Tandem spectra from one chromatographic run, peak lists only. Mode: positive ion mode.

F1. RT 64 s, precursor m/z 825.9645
825.968  100 / 344.960  21 / 149.030  20 / 171.956  17 / 742.896  15 / 174.931  14 / 585.836  14 / 498.954  13 / 730.957  13 / 583.930  12 / 629.781  11 / 705.744  11 / 745.866  10 / 756.711  10 / 821.331  10 / 627.734  9 / 289.111  9 / 723.882  8 / 688.823  7 / 479.081  5

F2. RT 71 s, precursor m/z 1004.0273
943.986  100 / 289.152  16 / 86.912  15 / 959.018  15 / 945.091  13 / 900.544  12 / 778.145  11 / 937.611  11 / 945.011  11 / 923.412  8 / 866.953  8 / 972.872  7 / 812.849  7 / 175.094  6 / 880.649  6 / 917.778  6

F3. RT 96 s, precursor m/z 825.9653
825.975  100 / 823.026  13 / 689.800  11 / 269.066  9 / 697.715  8 / 537.876  8 / 634.574  8 / 402.222  7 / 583.920  7 / 824.208  7 / 205.061  7 / 441.293  7 / 746.802  7 / 824.014  7 / 733.730  6 / 438.775  6 / 419.853  5 / 590.837  5 / 635.703  5

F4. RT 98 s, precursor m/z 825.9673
825.965  100 / 495.054  16 / 619.098  15 / 638.697  15 / 386.935  12 / 772.543  12 / 599.966  11 / 468.838  11 / 726.777  11 / 652.196  11 / 770.801  10 / 821.998  10 / 469.101  9 / 646.734  9 / 227.817  9 / 658.049  8 / 534.392  8 / 729.758  8 / 614.112  6

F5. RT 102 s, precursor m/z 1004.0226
943.992  100 / 945.996  21 / 944.999  18 / 748.853  16 / 394.291  13 / 944.271  13 / 912.612  12 / 985.064  10 / 780.768  10 / 946.036  9 / 852.912  8 / 848.906  7 / 925.590  7 / 959.011  7

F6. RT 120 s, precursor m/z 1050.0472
129.051  100 / 130.156  39 / 757.401  19 / 127.073  17 / 944.025  16 / 973.661  13 / 864.951  12 / 1043.406  12 / 854.285  11 / 130.056  11 / 1048.001  10 / 922.022  9 / 542.905  7 / 1047.440  5

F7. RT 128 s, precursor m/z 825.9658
825.969  100 / 441.293  14 / 503.816  14 / 648.679  13 / 227.049  12 / 688.097  12 / 135.910  10 / 747.830  10 / 704.518  8 / 821.029  7 / 822.021  7

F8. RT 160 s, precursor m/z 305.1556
305.156  100 / 226.911  11 / 252.912  11 / 207.049  11 / 288.087  11 / 175.034  11 / 221.100  11 / 212.941  10 / 192.962  9 / 218.933  9 / 107.082  9 / 101.953  9 / 244.918  9 / 281.952  8 / 217.070  8 / 280.890  8 / 122.868  8 / 215.934  8 / 293.940  8 / 95.088  7 / 200.061  7 / 201.166  7 / 233.031  7 / 262.941  7 / 261.041  7 / 215.057  6 / 265.935  6 / 194.932  6 / 298.839  6 / 208.121  5 / 199.170  4

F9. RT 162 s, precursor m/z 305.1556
305.157  100 / 263.904  15 / 95.084  12 / 163.022  11 / 234.986  10 / 167.013  10 / 216.920  9 / 162.875  9 / 195.118  9 / 257.921  8 / 198.920  8 / 239.110  8 / 188.944  8 / 234.928  8 / 259.150  8 / 244.915  8 / 262.915  7

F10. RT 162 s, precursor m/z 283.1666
209.127  100 / 165.077  18 / 210.131  14 / 253.115  14 / 223.143  12 / 283.163  12 / 195.109  11 / 194.100  11 / 163.086  8 / 206.946  8 / 235.103  8 / 223.105  8 / 193.100  7 / 142.047  7 / 150.985  7 / 107.053  7 / 124.075  7 / 164.097  7 / 134.060  7 / 138.067  7 / 202.895  7 / 262.951  7 / 162.134  7 / 178.097  7 / 199.893  7 / 162.038  6 / 150.062  6 / 197.128  6 / 225.157  6 / 155.042  6 / 260.941  6 / 146.057  6 / 178.116  6 / 252.153  6 / 254.118  6 / 166.088  6

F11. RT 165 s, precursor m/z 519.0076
451.495  100 / 508.000  57 / 498.495  40 / 480.478  38 / 507.503  31 / 478.998  29 / 387.981  27 / 504.075  26 / 419.026  24 / 456.867  23 / 395.992  22 / 330.974  21 / 303.113  21 / 480.975  21 / 423.908  19 / 442.484  19 / 153.004  19 / 442.983  19 / 350.989  18 / 387.111  18 / 424.480  18 / 489.473  18 / 470.494  18 / 312.154  17 / 404.484  17 / 443.180  17 / 432.503  17 / 452.509  17 / 460.994  17 / 475.151  16 / 517.288  15 / 442.309  15 / 381.190  14 / 426.868  14 / 455.204  14 / 516.510  14

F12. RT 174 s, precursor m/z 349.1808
349.182  100 / 331.147  14 / 233.071  13 / 173.028  12 / 141.055  12 / 219.947  11 / 220.095  10 / 238.925  10 / 188.927  10 / 249.889  10 / 267.925  9 / 215.142  9 / 145.022  8 / 283.906  8 / 110.028  7 / 224.107  7 / 255.056  7 / 311.950  7 / 301.916  7 / 333.073  7 / 202.898  7 / 229.120  7 / 294.872  6 / 202.994  6 / 262.145  5 / 234.794  5 / 248.118  4 / 346.299  4 / 257.101  3

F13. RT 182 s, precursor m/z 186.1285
101.950  100 / 126.969  27 / 102.032  22 / 116.971  22 / 117.975  22 / 123.011  20 / 168.973  19 / 98.059  19 / 115.959  19 / 124.990  17 / 105.033  17 / 127.978  17 / 136.007  17 / 120.877  16 / 107.953  15 / 110.976  15 / 113.962  15 / 119.963  15 / 118.969  15 / 162.005  14 / 102.934  14 / 105.051  14 / 140.955  13 / 134.937  13 / 119.010  12 / 98.962  12 / 143.071  12 / 160.971  12 / 115.004  11 / 123.082  11 / 170.969  11 / 136.865  9

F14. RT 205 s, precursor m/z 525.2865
525.287  100 / 109.026  15 / 388.879  12 / 280.860  12 / 137.029  9 / 348.429  8 / 461.144  8 / 442.468  8 / 320.810  8 / 372.909  8 / 404.981  7 / 141.057  7 / 287.067  7 / 260.196  7 / 416.890  7 / 428.341  7 / 127.039  7 / 181.056  6 / 434.878  6 / 107.049  6 / 284.987  6 / 159.115  6 / 268.172  6 / 294.967  5 / 432.884  5 / 129.097  5 / 242.169  5 / 288.076  5 / 436.985  5 / 278.867  5 / 171.078  5 / 386.889  5 / 506.979  5 / 300.079  5 / 446.993  5 / 249.160  4

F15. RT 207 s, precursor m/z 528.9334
109.030  100 / 280.863  89 / 141.055  66 / 137.023  55 / 282.863  46 / 127.038  33 / 278.866  24 / 155.028  22 / 386.883  20 / 388.884  20 / 526.280  19 / 378.212  17 / 206.034  14 / 169.045  14 / 339.981  14 / 404.480  13 / 291.128  13 / 230.985  13 / 287.083  13 / 137.049  12 / 215.116  12 / 264.198  12 / 185.166  12 / 279.865  12 / 495.289  12 / 156.060  12 / 205.029  12 / 431.969  12 / 303.082  12 / 188.977  11 / 389.888  11 / 142.059  11 / 217.959  11 / 229.162  11 / 247.075  11 / 373.186  11

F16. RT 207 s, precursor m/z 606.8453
141.054  100 / 109.029  73 / 187.058  70 / 358.775  55 / 356.785  42 / 169.047  38 / 137.023  37 / 360.769  31 / 127.042  23 / 138.026  21 / 514.791  17 / 466.801  15 / 405.137  13 / 359.781  13 / 486.806  13 / 155.037  12 / 575.067  11 / 184.071  11 / 450.783  11 / 468.811  11 / 283.146  11 / 324.862  10 / 380.903  10 / 102.060  10 / 188.061  10 / 113.061  10 / 155.003  10 / 189.050  10 / 542.882  9 / 496.767  9 / 99.041  9 / 492.794  9 / 136.900  8 / 391.285  8 / 510.809  8 / 170.059  8

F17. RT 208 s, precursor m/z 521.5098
451.493  100 / 498.499  87 / 442.483  54 / 507.499  52 / 424.485  48 / 395.480  36 / 480.494  35 / 395.980  22 / 447.014  22 / 498.986  22 / 378.034  21 / 368.969  20 / 489.490  20 / 498.594  18 / 507.991  18 / 404.476  17 / 480.004  17 / 256.951  17 / 385.938  17 / 408.971  17 / 185.160  16 / 424.970  16 / 441.485  16 / 327.176  16 / 369.030  16 / 437.176  16 / 460.507  16 / 368.140  15 / 399.099  15 / 452.006  15 / 463.163  15 / 486.554  15 / 169.043  15 / 163.078  14 / 386.478  14 / 452.492  14

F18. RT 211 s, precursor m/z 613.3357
613.340  100 / 203.141  18 / 539.571  17 / 444.681  17 / 422.193  17 / 181.080  16 / 365.197  16 / 379.250  16 / 241.074  16 / 427.160  16 / 474.834  16 / 387.174  15 / 408.855  15 / 607.119  15 / 611.166  15 / 113.057  14 / 148.058  14 / 533.978  14 / 444.257  13 / 473.296  13 / 332.195  13 / 442.162  13 / 511.934  13 / 245.136  12 / 303.137  12 / 438.875  12 / 503.119  12 / 564.922  12 / 350.899  11 / 462.200  11 / 204.909  10 / 336.985  10 / 262.960  10 / 396.844  10 / 323.145  9 / 181.054  9

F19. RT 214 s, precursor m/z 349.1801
349.182  100 / 219.101  19 / 291.128  18 / 237.062  17 / 267.983  17 / 304.157  16 / 222.950  16 / 293.084  15 / 310.977  15 / 327.086  15 / 347.228  15 / 333.167  14 / 265.088  13 / 329.050  13 / 236.994  13 / 229.005  12 / 274.911  12 / 311.047  12 / 345.182  12 / 179.141  12 / 275.952  12 / 97.035  12 / 244.118  12 / 277.120  12 / 223.096  10 / 248.080  10 / 309.078  10 / 229.068  10 / 304.887  10 / 319.013  9 / 200.101  9 / 252.083  8 / 232.925  8 / 347.063  6 / 231.987  5

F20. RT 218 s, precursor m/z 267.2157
126.102  100 / 267.213  42 / 124.084  21 / 156.990  19 / 137.056  16 / 191.037  16 / 143.132  14 / 97.974  13 / 109.099  13 / 195.021  12 / 217.055  12 / 134.946  11 / 149.009  11 / 168.979  11 / 173.002  11 / 143.004  11 / 193.000  10 / 197.010  10 / 207.026  10 / 211.066  10 / 128.116  9 / 157.990  9 / 118.979  9 / 152.075  9 / 199.055  9 / 203.099  9 / 120.085  9 / 122.965  9 / 180.078  9 / 150.978  9 / 127.104  8 / 238.172  8 / 97.099  8 / 104.971  8 / 156.889  7 / 138.978  7

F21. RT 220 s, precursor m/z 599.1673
537.169  100 / 479.179  76 / 509.179  64 / 371.140  36 / 510.183  33 / 480.180  32 / 476.836  22 / 539.171  22 / 498.483  19 / 581.158  18 / 597.288  18 / 491.218  17 / 538.164  17 / 512.167  17 / 370.929  16 / 462.167  15 / 359.172  15 / 491.020  15 / 304.105  14 / 330.170  14 / 515.913  14 / 394.129  13 / 480.489  13 / 399.123  13 / 581.205  13 / 124.080  13 / 212.173  13 / 412.858  13 / 466.811  13 / 393.134  12 / 554.175  12 / 468.196  12 / 407.914  11 / 421.891  11 / 211.089  11 / 372.129  11

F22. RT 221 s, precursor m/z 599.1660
537.171  100 / 479.177  87 / 538.172  72 / 509.171  53 / 480.179  35 / 599.171  22 / 539.174  20 / 510.175  19 / 453.172  18 / 163.073  13 / 307.042  13 / 481.171  13 / 509.007  13 / 581.173  13 / 218.901  13 / 414.897  13 / 453.962  13 / 358.968  12 / 365.038  12 / 431.138  12 / 464.972  12 / 491.157  12 / 361.938  12 / 399.222  12 / 209.076  11 / 210.052  11 / 513.205  11 / 187.107  11 / 236.976  10 / 279.009  10 / 371.141  10 / 412.178  10 / 533.220  10 / 555.249  10 / 212.181  10 / 329.141  10

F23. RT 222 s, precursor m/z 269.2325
126.103  100 / 127.102  18 / 229.087  15 / 269.232  14 / 137.100  13 / 109.101  13 / 192.970  12 / 210.180  11 / 171.959  11 / 136.944  11 / 230.064  11 / 256.906  11 / 128.064  10 / 154.983  10 / 174.992  10 / 202.932  10 / 114.920  9 / 173.096  9 / 245.108  9 / 135.113  9 / 224.940  9 / 227.064  9 / 148.963  9 / 250.944  9 / 101.947  9 / 156.989  9 / 198.057  9 / 163.023  8 / 119.051  8 / 171.076  8 / 237.077  8 / 267.153  8 / 143.128  8 / 265.020  8 / 216.118  7 / 165.973  7

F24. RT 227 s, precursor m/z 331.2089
331.207  100 / 234.986  15 / 232.072  15 / 282.035  15 / 183.000  14 / 214.923  14 / 220.151  14 / 242.114  14 / 263.080  13 / 149.057  13 / 137.042  12 / 190.899  12 / 207.026  11 / 229.074  11 / 173.138  11 / 273.159  11 / 97.988  11 / 206.082  11 / 142.990  10 / 119.094  10 / 171.101  10 / 182.955  10 / 221.091  10 / 174.973  10 / 195.989  10 / 235.074  10 / 196.084  9 / 228.963  9 / 138.987  9 / 170.155  9 / 329.198  9 / 161.947  9 / 245.947  9 / 291.169  9 / 309.043  9 / 137.007  8

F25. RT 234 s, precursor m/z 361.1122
361.112  100 / 302.074  87 / 290.074  36 / 289.064  33 / 303.078  29 / 125.066  25 / 319.119  20 / 186.058  19 / 278.875  19 / 143.080  18 / 297.060  18 / 232.093  18 / 279.215  18 / 317.167  18 / 164.150  17 / 160.998  17 / 252.169  17 / 304.060  17 / 338.851  16 / 145.101  16 / 241.053  16 / 322.849  16 / 260.054  15 / 343.834  15 / 280.870  14 / 141.092  14 / 132.981  14 / 215.072  13 / 251.862  13 / 224.942  13 / 130.931  13 / 189.034  13 / 250.081  13 / 252.049  11 / 280.100  11 / 291.081  11

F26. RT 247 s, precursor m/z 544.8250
141.053  100 / 360.771  80 / 109.029  79 / 358.773  75 / 127.039  72 / 356.776  45 / 187.058  34 / 197.047  28 / 357.783  26 / 468.778  25 / 265.958  19 / 312.988  18 / 395.476  18 / 529.133  18 / 99.043  17 / 320.141  17 / 386.987  17 / 433.804  17 / 142.061  16 / 261.926  16 / 343.045  16 / 265.111  16 / 342.971  16 / 355.857  16 / 451.172  16 / 82.063  16 / 397.483  16 / 510.332  16 / 249.848  15 / 309.165  15 / 404.490  15 / 427.181  15 / 442.481  15 / 110.033  15 / 111.043  15 / 383.093  15

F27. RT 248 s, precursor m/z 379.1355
217.044  100 / 137.063  20 / 164.929  19 / 338.885  19 / 235.057  19 / 360.251  18 / 107.052  18 / 216.089  17 / 262.944  17 / 331.213  17 / 233.901  17 / 321.206  17 / 159.083  16 / 183.092  16 / 218.057  16 / 244.019  16 / 171.044  16 / 220.937  16 / 182.030  16 / 170.051  15 / 111.010  15 / 233.071  15 / 298.891  15 / 105.069  15 / 223.920  15 / 306.198  15 / 185.150  14 / 292.165  14 / 112.012  14 / 257.064  14 / 346.107  14 / 142.092  14 / 193.086  14 / 259.939  14 / 290.225  14 / 309.043  14

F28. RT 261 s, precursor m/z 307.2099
171.013  100 / 121.014  66 / 155.015  37 / 305.157  36 / 137.008  36 / 207.029  32 / 162.003  31 / 153.004  28 / 141.019  25 / 204.998  24 / 104.050  23 / 138.010  23 / 118.886  22 / 122.016  22 / 109.066  22 / 199.058  21 / 203.988  21 / 293.142  21 / 180.944  20 / 305.102  20 / 191.075  20 / 237.089  19 / 186.957  19 / 168.981  18 / 172.997  18 / 96.999  18 / 187.094  18 / 201.124  18 / 107.088  17 / 125.985  17 / 178.939  17 / 136.953  16 / 137.971  16 / 98.959  16 / 184.000  16 / 205.106  16

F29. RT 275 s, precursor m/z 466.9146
280.862  100 / 109.029  71 / 113.060  61 / 127.040  54 / 282.862  48 / 278.864  40 / 141.055  23 / 129.070  17 / 125.099  16 / 250.163  15 / 404.240  15 / 193.128  15 / 172.963  14 / 255.050  14 / 348.421  14 / 155.032  13 / 173.101  13 / 451.261  13 / 279.096  13 / 326.154  13 / 187.062  12 / 181.083  12 / 280.973  12 / 137.023  12 / 320.832  12 / 364.894  12 / 421.168  12 / 110.033  12 / 267.156  12 / 186.925  11 / 203.181  11 / 341.108  11 / 263.994  11 / 283.126  11 / 260.935  10 / 265.007  10

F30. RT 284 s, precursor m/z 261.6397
206.128  100 / 231.139  90 / 168.086  84 / 246.997  70 / 129.992  66 / 171.120  65 / 213.161  64 / 125.097  63 / 141.038  63 / 222.131  63 / 244.131  63 / 186.118  62 / 121.094  61 / 223.107  61 / 207.040  60 / 132.051  59 / 156.993  59 / 260.125  59 / 208.052  57 / 224.063  56 / 127.028  55 / 157.091  54

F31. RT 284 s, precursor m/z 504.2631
504.262  100 / 486.239  9 / 420.082  7 / 147.120  6 / 227.145  6 / 123.051  6 / 214.156  6 / 416.691  6 / 249.037  5 / 219.095  5 / 487.252  5 / 208.130  5 / 466.222  5 / 244.003  5 / 328.844  5 / 199.145  5 / 226.186  5 / 402.877  5 / 179.123  4 / 277.130  4 / 364.035  4 / 135.931  4 / 211.098  4 / 236.131  4 / 259.112  4 / 163.109  4 / 453.207  4 / 271.126  4 / 441.012  4 / 456.252  4 / 488.289  4 / 336.142  4 / 445.227  4 / 141.095  4 / 247.128  4 / 221.079  4

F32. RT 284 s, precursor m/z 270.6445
244.132  100 / 107.088  83 / 119.083  62 / 235.122  62 / 253.133  60 / 133.102  59 / 211.112  52 / 197.095  49 / 204.130  47 / 216.109  44 / 152.070  40 / 189.070  39

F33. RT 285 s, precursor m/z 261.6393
186.081  100 / 136.923  96 / 244.129  92 / 151.085  90 / 253.140  87 / 199.083  86 / 149.013  81 / 96.088  78 / 136.028  78 / 131.081  77 / 144.091  72 / 172.986  72 / 220.931  70 / 217.102  69 / 222.136  68 / 203.110  65 / 241.102  63 / 188.102  60 / 105.073  58 / 107.086  58 / 257.104  58 / 260.138  56 / 97.101  54 / 238.071  46 / 259.894  44

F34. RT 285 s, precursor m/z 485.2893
430.296  100 / 412.285  65 / 337.249  48 / 431.285  33 / 132.106  27 / 326.916  27 / 441.117  27 / 320.265  27 / 413.288  26 / 385.035  25 / 460.725  25 / 396.079  25 / 413.416  24 / 359.183  24 / 278.902  23 / 99.984  23 / 311.110  22 / 424.293  22 / 421.184  21 / 433.729  20 / 291.236  19 / 289.903  19 / 338.254  19 / 409.660  19 / 483.262  19 / 485.285  19 / 399.834  18 / 446.668  18 / 216.062  18 / 270.969  18 / 209.191  18 / 338.295  18 / 386.877  18 / 401.153  18 / 414.305  18 / 443.063  18

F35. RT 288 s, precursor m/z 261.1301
261.130  100 / 153.022  13 / 183.984  12 / 135.124  11 / 188.957  11 / 146.033  10 / 195.917  10 / 105.004  10 / 157.046  10 / 164.954  10 / 226.938  10 / 143.035  10 / 236.950  10 / 253.067  10 / 203.031  9 / 157.103  9 / 139.934  9 / 199.016  9 / 165.072  8 / 254.954  8 / 240.126  8 / 245.105  7 / 95.065  7 / 225.113  7 / 196.056  7 / 215.875  7 / 189.048  6 / 246.190  6 / 149.091  5 / 196.145  4

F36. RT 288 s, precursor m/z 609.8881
268.162  100 / 269.173  39 / 286.172  27 / 307.149  21 / 562.164  21 / 541.871  21 / 107.967  20 / 403.220  20 / 571.845  20 / 558.324  19 / 242.158  18 / 523.280  18 / 572.316  18 / 240.093  18 / 187.121  18 / 395.263  18 / 230.097  17 / 310.240  17 / 404.904  16 / 302.102  15 / 435.181  15 / 580.320  15 / 530.232  15 / 399.910  15 / 250.226  14 / 319.144  14 / 389.873  14 / 495.869  14 / 608.282  14 / 184.071  14 / 241.182  14 / 326.135  14 / 383.198  14 / 181.086  13 / 422.958  13 / 381.952  13

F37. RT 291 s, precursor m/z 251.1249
121.029  100 / 149.058  48 / 205.125  33 / 150.062  31 / 118.947  21 / 130.929  20 / 164.965  17 / 114.963  17 / 211.112  17 / 135.011  16 / 201.037  16 / 184.957  15 / 222.932  15 / 112.922  14 / 198.048  14 / 159.080  14 / 185.131  14 / 230.861  14 / 189.160  13 / 240.917  13 / 172.963  12 / 133.970  12 / 204.008  12 / 133.078  12 / 153.056  12 / 111.043  11 / 198.909  11 / 168.984  9 / 117.959  9 / 113.061  5

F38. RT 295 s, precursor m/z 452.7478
197.089  100 / 451.238  75 / 434.760  61 / 435.267  46 / 195.060  38 / 436.265  36 / 393.190  27 / 342.230  27 / 435.773  26 / 166.086  25 / 267.127  24 / 384.239  24 / 327.716  24 / 427.238  23 / 223.030  22 / 369.734  22 / 393.335  22 / 408.183  22 / 426.251  22 / 196.815  21 / 355.984  21 / 422.966  21 / 424.863  21 / 450.256  21 / 336.718  21 / 376.407  21 / 417.260  21 / 221.119  20 / 403.240  20 / 163.116  20 / 170.103  20 / 369.236  20 / 86.061  19 / 240.185  19 / 376.144  19 / 380.243  19

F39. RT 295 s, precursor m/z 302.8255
263.038  100 / 213.045  94 / 142.044  86 / 188.974  81 / 178.944  80 / 228.051  80 / 185.906  79 / 247.125  79 / 197.058  77 / 125.097  72 / 143.080  72 / 217.155  72 / 286.259  70 / 131.081  69 / 206.065  68 / 251.171  68 / 204.981  67 / 242.845  67 / 242.926  67 / 161.132  65 / 221.026  65 / 148.029  64 / 163.144  64 / 188.102  62 / 262.918  62 / 207.920  59 / 185.128  58 / 225.890  58 / 276.921  58 / 195.113  56 / 141.045  54 / 241.201  54 / 273.100  54 / 157.043  53 / 246.084  53 / 165.128  52

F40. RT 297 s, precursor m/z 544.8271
141.052  100 / 358.772  75 / 360.772  72 / 109.029  65 / 127.037  38 / 356.775  34 / 410.817  23 / 187.061  22 / 307.146  20 / 424.483  18 / 339.984  18 / 359.873  17 / 385.472  17 / 351.135  17 / 135.006  16 / 395.483  16 / 468.788  16 / 249.150  15 / 170.059  15 / 433.915  15 / 305.029  15 / 361.785  15 / 330.970  14 / 181.029  14 / 451.480  14 / 113.057  13 / 358.184  13 / 441.355  13 / 514.811  13 / 470.261  13 / 98.979  13 / 331.100  13 / 433.944  13 / 184.071  12 / 275.162  12 / 319.151  12

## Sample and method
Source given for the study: Scleractinia
Acquired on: maXis
Preparation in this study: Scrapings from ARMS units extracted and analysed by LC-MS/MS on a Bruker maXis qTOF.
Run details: material: ARMS unit scrapings; setting: coral reef with pH gradient, Papua New Guinea; method: maXis qTOF LC-MS
Data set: Papua New Guinea pH gradient ARMS
Accession: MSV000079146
